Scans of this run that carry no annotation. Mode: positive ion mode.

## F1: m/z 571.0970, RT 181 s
| Product m/z | relative abundance |
| :-: | :-: |
| 226.0261 | 3 |
| 293.0131 | 14 |
| 294.0161 | 3 |
| 301.0728 | 100 |
| 302.0758 | 18 |
| 303.0731 | 4 |
| 363.0172 | 2 |

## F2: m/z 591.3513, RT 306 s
| Product m/z | relative abundance |
| :-: | :-: |
| 233.1318 | 11 |
| 234.1354 | 2 |
| 278.1898 | 100 |
| 279.1938 | 21 |

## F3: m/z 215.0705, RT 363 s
| Product m/z | relative abundance |
| :-: | :-: |
| 139.0285 | 11 |
| 184.1112 | 75 |
| 185.1137 | 14 |
| 212.1072 | 100 |
| 213.1057 | 18 |

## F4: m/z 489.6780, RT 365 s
| Product m/z | relative abundance |
| :-: | :-: |
| 268.0963 | 27 |
| 269.0998 | 5 |
| 286.1078 | 2 |
| 305.0820 | 4 |
| 314.0857 | 23 |
| 315.0883 | 2 |
| 316.0841 | 4 |
| 319.0972 | 12 |
| 328.1016 | 49 |
| 329.1040 | 5 |
| 333.1132 | 34 |
| 334.0994 | 8 |
| 342.1170 | 100 |
| 343.1190 | 12 |
| 344.1140 | 2 |
| 378.0855 | 2 |
| 388.1065 | 7 |
| 489.6776 | 9 |

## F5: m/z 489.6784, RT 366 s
| Product m/z | relative abundance |
| :-: | :-: |
| 268.0965 | 35 |
| 269.1008 | 6 |
| 286.1038 | 3 |
| 298.0745 | 3 |
| 305.0814 | 6 |
| 314.0856 | 34 |
| 315.0931 | 3 |
| 316.0883 | 7 |
| 319.0968 | 12 |
| 328.1017 | 67 |
| 329.1052 | 6 |
| 333.1121 | 38 |
| 334.0939 | 11 |
| 335.1083 | 3 |
| 342.1172 | 100 |
| 343.1198 | 14 |
| 360.0771 | 4 |
| 378.0793 | 4 |
| 388.1099 | 10 |
| 389.1137 | 2 |
| 398.0921 | 4 |
| 416.1047 | 7 |
| 489.6776 | 10 |

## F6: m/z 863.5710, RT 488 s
| Product m/z | relative abundance |
| :-: | :-: |
| 283.0188 | 3 |
| 341.2997 | 3 |
| 603.5323 | 100 |
| 604.5345 | 44 |
| 605.5453 | 11 |
| 806.5651 | 4 |

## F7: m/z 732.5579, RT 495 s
| Product m/z | relative abundance |
| :-: | :-: |
| 184.0737 | 100 |
| 204.0861 | 6 |
| 591.5374 | 18 |
| 592.5382 | 10 |
| 632.5595 | 6 |
| 643.9992 | 6 |
| 664.6241 | 8 |
| 732.5553 | 13 |

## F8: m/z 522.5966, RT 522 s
| Product m/z | relative abundance |
| :-: | :-: |
| 381.3352 | 5 |
| 520.5850 | 5 |
| 522.5974 | 100 |

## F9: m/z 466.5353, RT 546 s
| Product m/z | relative abundance |
| :-: | :-: |
| 184.0778 | 3 |
| 466.5360 | 100 |

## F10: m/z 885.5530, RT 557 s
| Product m/z | relative abundance |
| :-: | :-: |
| 184.0751 | 10 |
| 265.0082 | 3 |
| 283.0186 | 100 |
| 284.0217 | 11 |
| 341.3038 | 3 |
| 603.5344 | 19 |
| 604.5439 | 9 |
| 605.5389 | 7 |
| 627.5341 | 6 |
| 628.5410 | 4 |
| 629.5524 | 22 |
| 630.5575 | 9 |
| 689.5753 | 3 |
| 701.6423 | 4 |
| 885.5500 | 38 |

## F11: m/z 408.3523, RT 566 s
| Product m/z | relative abundance |
| :-: | :-: |
| 124.9969 | 13 |
| 184.0729 | 100 |
| 264.2684 | 63 |
| 265.2715 | 8 |

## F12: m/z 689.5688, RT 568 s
| Product m/z | relative abundance |
| :-: | :-: |
| 184.0737 | 13 |
| 411.3482 | 10 |
| 433.3286 | 8 |
| 461.3617 | 5 |
| 467.4100 | 7 |
| 495.4409 | 8 |
| 517.4227 | 7 |
| 689.5691 | 100 |

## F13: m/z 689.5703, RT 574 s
| Product m/z | relative abundance |
| :-: | :-: |
| 184.0730 | 18 |
| 411.3458 | 11 |
| 433.3358 | 8 |
| 439.3745 | 6 |
| 468.4149 | 4 |
| 495.4451 | 10 |
| 517.4240 | 4 |
| 689.5717 | 100 |

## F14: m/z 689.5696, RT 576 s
| Product m/z | relative abundance |
| :-: | :-: |
| 183.1745 | 3 |
| 184.0737 | 18 |
| 411.3392 | 4 |
| 433.3324 | 4 |
| 467.4135 | 5 |
| 489.3924 | 6 |
| 495.4439 | 6 |
| 577.5167 | 3 |
| 689.5685 | 100 |

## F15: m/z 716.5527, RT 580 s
| Product m/z | relative abundance |
| :-: | :-: |
| 95.0841 | 2 |
| 184.0734 | 100 |
| 185.0760 | 4 |
| 339.2886 | 8 |
| 575.5048 | 11 |
| 576.5047 | 4 |
| 577.5176 | 14 |
| 578.5248 | 5 |
| 579.5312 | 2 |

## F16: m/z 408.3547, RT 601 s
| Product m/z | relative abundance |
| :-: | :-: |
| 96.0820 | 6 |
| 124.9994 | 14 |
| 184.0736 | 100 |
| 185.0766 | 5 |
| 264.2710 | 65 |
| 265.2727 | 15 |

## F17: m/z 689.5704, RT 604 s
| Product m/z | relative abundance |
| :-: | :-: |
| 183.1742 | 2 |
| 184.0726 | 4 |
| 383.3172 | 2 |
| 411.3456 | 10 |
| 412.3509 | 2 |
| 433.3316 | 6 |
| 434.3329 | 2 |
| 439.3748 | 4 |
| 440.3818 | 3 |
| 461.3633 | 4 |
| 467.4126 | 3 |
| 468.4120 | 2 |
| 489.3969 | 3 |
| 495.4392 | 4 |
| 496.4521 | 2 |
| 517.4206 | 5 |
| 523.4694 | 3 |
| 549.4907 | 2 |
| 689.5699 | 100 |

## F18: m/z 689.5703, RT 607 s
| Product m/z | relative abundance |
| :-: | :-: |
| 95.0867 | 2 |
| 155.1454 | 3 |
| 211.2111 | 2 |
| 383.3212 | 3 |
| 411.3479 | 9 |
| 412.3537 | 3 |
| 433.3315 | 5 |
| 439.3765 | 6 |
| 440.3857 | 2 |
| 461.3621 | 4 |
| 467.4066 | 2 |
| 489.3903 | 2 |
| 495.4357 | 8 |
| 496.4478 | 2 |
| 517.4233 | 2 |
| 518.4359 | 3 |
| 523.4721 | 3 |
| 545.4552 | 2 |
| 577.5084 | 2 |
| 687.4868 | 2 |
| 689.5697 | 100 |

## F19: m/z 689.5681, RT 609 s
| Product m/z | relative abundance |
| :-: | :-: |
| 184.0698 | 4 |
| 383.3072 | 2 |
| 411.3470 | 9 |
| 412.3503 | 2 |
| 433.3293 | 7 |
| 434.3326 | 3 |
| 439.3769 | 4 |
| 440.3803 | 2 |
| 461.3603 | 7 |
| 462.3651 | 2 |
| 467.4056 | 3 |
| 468.4196 | 2 |
| 495.4415 | 5 |
| 496.4416 | 2 |
| 517.4240 | 3 |
| 523.4825 | 2 |
| 524.4689 | 2 |
| 545.4526 | 4 |
| 546.4730 | 3 |
| 689.5701 | 100 |

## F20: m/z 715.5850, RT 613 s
| Product m/z | relative abundance |
| :-: | :-: |
| 184.0734 | 20 |
| 239.2329 | 4 |
| 339.2882 | 12 |
| 411.3411 | 9 |
| 433.3266 | 5 |
| 465.3985 | 4 |
| 487.3746 | 4 |
| 575.5088 | 13 |
| 576.5075 | 7 |
| 577.5192 | 18 |
| 578.5319 | 5 |
| 579.5341 | 23 |
| 715.5849 | 100 |

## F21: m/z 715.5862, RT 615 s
| Product m/z | relative abundance |
| :-: | :-: |
| 95.0849 | 4 |
| 109.0998 | 4 |
| 124.9983 | 4 |
| 184.0737 | 40 |
| 239.2341 | 4 |
| 339.2888 | 15 |
| 411.3530 | 8 |
| 412.3429 | 4 |
| 433.3333 | 4 |
| 493.4243 | 4 |
| 543.4470 | 6 |
| 549.4879 | 4 |
| 575.5048 | 16 |
| 576.5064 | 10 |
| 576.5514 | 4 |
| 577.5219 | 8 |
| 578.5211 | 5 |
| 579.5364 | 22 |
| 595.3659 | 4 |
| 599.5078 | 4 |
| 715.5895 | 100 |

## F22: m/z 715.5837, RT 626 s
| Product m/z | relative abundance |
| :-: | :-: |
| 184.0763 | 10 |
| 239.2366 | 3 |
| 337.2694 | 3 |
| 339.2919 | 4 |
| 411.3397 | 6 |
| 412.3525 | 4 |
| 433.3352 | 6 |
| 437.3543 | 5 |
| 459.3512 | 4 |
| 543.4370 | 3 |
| 549.4878 | 3 |
| 575.5053 | 4 |
| 576.5062 | 3 |
| 577.5176 | 5 |
| 579.5390 | 7 |
| 715.5862 | 100 |

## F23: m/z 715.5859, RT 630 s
| Product m/z | relative abundance |
| :-: | :-: |
| 155.1433 | 2 |
| 184.0735 | 5 |
| 411.3438 | 6 |
| 412.3501 | 4 |
| 433.3313 | 2 |
| 465.3828 | 2 |
| 493.4201 | 2 |
| 521.4576 | 3 |
| 522.4624 | 3 |
| 549.4865 | 4 |
| 575.5052 | 2 |
| 577.5163 | 4 |
| 578.5119 | 4 |
| 579.5358 | 4 |
| 599.5032 | 4 |
| 715.5850 | 100 |

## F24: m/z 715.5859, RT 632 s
| Product m/z | relative abundance |
| :-: | :-: |
| 155.1436 | 2 |
| 184.0731 | 7 |
| 239.2394 | 3 |
| 265.2577 | 2 |
| 411.3486 | 5 |
| 412.3547 | 3 |
| 433.3298 | 7 |
| 434.3264 | 3 |
| 437.3657 | 4 |
| 439.3777 | 2 |
| 465.3992 | 5 |
| 487.3746 | 3 |
| 493.4310 | 3 |
| 521.4559 | 4 |
| 543.4333 | 3 |
| 550.4931 | 3 |
| 572.4643 | 2 |
| 575.5035 | 4 |
| 577.5310 | 5 |
| 579.5311 | 4 |
| 600.5238 | 2 |
| 715.5862 | 100 |

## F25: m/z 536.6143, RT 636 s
| Product m/z | relative abundance |
| :-: | :-: |
| 281.2912 | 6 |
| 282.2752 | 16 |
| 299.3103 | 5 |
| 534.5678 | 6 |
| 534.5926 | 6 |
| 536.6126 | 100 |

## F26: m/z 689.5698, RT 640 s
| Product m/z | relative abundance |
| :-: | :-: |
| 405.2939 | 4 |
| 411.3476 | 20 |
| 412.3504 | 6 |
| 433.3309 | 7 |
| 434.3354 | 3 |
| 439.3765 | 4 |
| 440.3892 | 3 |
| 551.5022 | 10 |
| 573.4941 | 3 |
| 689.5717 | 100 |

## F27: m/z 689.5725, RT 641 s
| Product m/z | relative abundance |
| :-: | :-: |
| 383.3242 | 3 |
| 405.2950 | 6 |
| 411.3468 | 14 |
| 412.3476 | 4 |
| 433.3296 | 13 |
| 439.3759 | 5 |
| 551.5056 | 10 |
| 552.5109 | 6 |
| 573.4869 | 6 |
| 687.4777 | 4 |
| 687.6701 | 3 |
| 689.5714 | 100 |

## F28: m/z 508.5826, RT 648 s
| Product m/z | relative abundance |
| :-: | :-: |
| 507.3348 | 5 |
| 508.3311 | 3 |
| 508.5822 | 100 |

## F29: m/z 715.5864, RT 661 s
| Product m/z | relative abundance |
| :-: | :-: |
| 411.3434 | 10 |
| 412.3531 | 2 |
| 433.3314 | 5 |
| 437.3614 | 4 |
| 438.3637 | 3 |
| 459.3442 | 8 |
| 577.5159 | 6 |
| 578.5242 | 4 |
| 599.5048 | 6 |
| 600.4979 | 3 |
| 696.6595 | 2 |
| 712.4686 | 2 |
| 715.5873 | 100 |

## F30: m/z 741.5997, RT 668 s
| Product m/z | relative abundance |
| :-: | :-: |
| 95.0867 | 4 |
| 265.2516 | 5 |
| 411.3491 | 11 |
| 437.3620 | 10 |
| 438.3665 | 5 |
| 459.3395 | 16 |
| 599.5016 | 7 |
| 603.5450 | 7 |
| 605.5482 | 24 |
| 741.5994 | 100 |

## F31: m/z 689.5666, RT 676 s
| Product m/z | relative abundance |
| :-: | :-: |
| 383.3220 | 5 |
| 405.3015 | 4 |
| 411.3495 | 6 |
| 433.3358 | 5 |
| 579.5385 | 8 |
| 689.5688 | 100 |

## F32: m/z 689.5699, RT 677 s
| Product m/z | relative abundance |
| :-: | :-: |
| 383.3168 | 6 |
| 405.2797 | 6 |
| 411.3482 | 4 |
| 433.3318 | 7 |
| 579.5411 | 13 |
| 580.5582 | 5 |
| 581.5419 | 6 |
| 601.5234 | 5 |
| 689.5696 | 100 |

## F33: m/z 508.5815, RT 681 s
| Product m/z | relative abundance |
| :-: | :-: |
| 506.5436 | 4 |
| 508.5829 | 100 |

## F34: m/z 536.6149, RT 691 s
| Product m/z | relative abundance |
| :-: | :-: |
| 282.2736 | 5 |
| 536.6145 | 100 |

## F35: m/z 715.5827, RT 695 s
| Product m/z | relative abundance |
| :-: | :-: |
| 409.2991 | 5 |
| 409.3309 | 13 |
| 411.3510 | 6 |
| 431.3026 | 5 |
| 433.3252 | 5 |
| 605.5497 | 12 |
| 606.5456 | 4 |
| 628.5396 | 6 |
| 715.5870 | 100 |

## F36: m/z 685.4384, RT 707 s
| Product m/z | relative abundance |
| :-: | :-: |
| 683.4473 | 1 |
| 685.4368 | 100 |

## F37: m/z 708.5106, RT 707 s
| Product m/z | relative abundance |
| :-: | :-: |
| 439.2036 | 11 |
| 440.2075 | 3 |
| 495.2663 | 53 |
| 496.2693 | 18 |
| 497.2713 | 3 |
| 551.2245 | 3 |
| 551.3301 | 87 |
| 552.3340 | 26 |
| 553.3417 | 5 |
| 607.3923 | 88 |
| 608.3129 | 2 |
| 608.3933 | 43 |
| 609.3976 | 8 |
| 663.3602 | 3 |
| 663.4543 | 100 |
| 664.4578 | 44 |
| 665.4694 | 8 |
| 666.4665 | 2 |
| 705.4615 | 3 |
| 708.5131 | 4 |

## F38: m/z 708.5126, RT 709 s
| Product m/z | relative abundance |
| :-: | :-: |
| 439.2036 | 9 |
| 440.2087 | 5 |
| 495.2661 | 57 |
| 496.2706 | 17 |
| 497.2796 | 5 |
| 551.3314 | 78 |
| 552.3344 | 31 |
| 553.3329 | 4 |
| 607.2953 | 3 |
| 607.3925 | 100 |
| 608.3958 | 40 |
| 609.4023 | 6 |
| 663.4532 | 92 |
| 664.4592 | 39 |
| 665.4611 | 7 |
| 666.4668 | 3 |
| 705.8057 | 2 |
| 706.4583 | 3 |

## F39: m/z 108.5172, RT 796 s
| Product m/z | relative abundance |
| :-: | :-: |
| 55.9369 | 8 |
| 57.9370 | 38 |
| 72.9387 | 21 |
| 87.0036 | 18 |
| 90.9476 | 27 |
| 92.9479 | 8 |
| 96.0102 | 37 |
| 97.0100 | 33 |
| 99.9477 | 100 |
| 100.9448 | 7 |
| 101.9491 | 27 |
| 102.9563 | 8 |
| 106.0146 | 7 |

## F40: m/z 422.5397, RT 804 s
| Product m/z | relative abundance |
| :-: | :-: |
| 130.9998 | 79 |
| 149.0097 | 100 |
| 167.0224 | 58 |
| 276.4811 | 22 |
| 288.4866 | 27 |
| 297.4889 | 23 |
| 317.4977 | 20 |
| 376.5125 | 28 |

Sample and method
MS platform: maXis
Preparation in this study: Standard ethanol extraction of liquid foods; C18 reversed-phase UHPLC on a Bruker maXis Impact, positive polarity data-dependent MS/MS.
Material: standard mix
Run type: standard
Method: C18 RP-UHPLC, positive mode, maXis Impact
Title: GFOP - Food - Plate8 normalLQ
Accession: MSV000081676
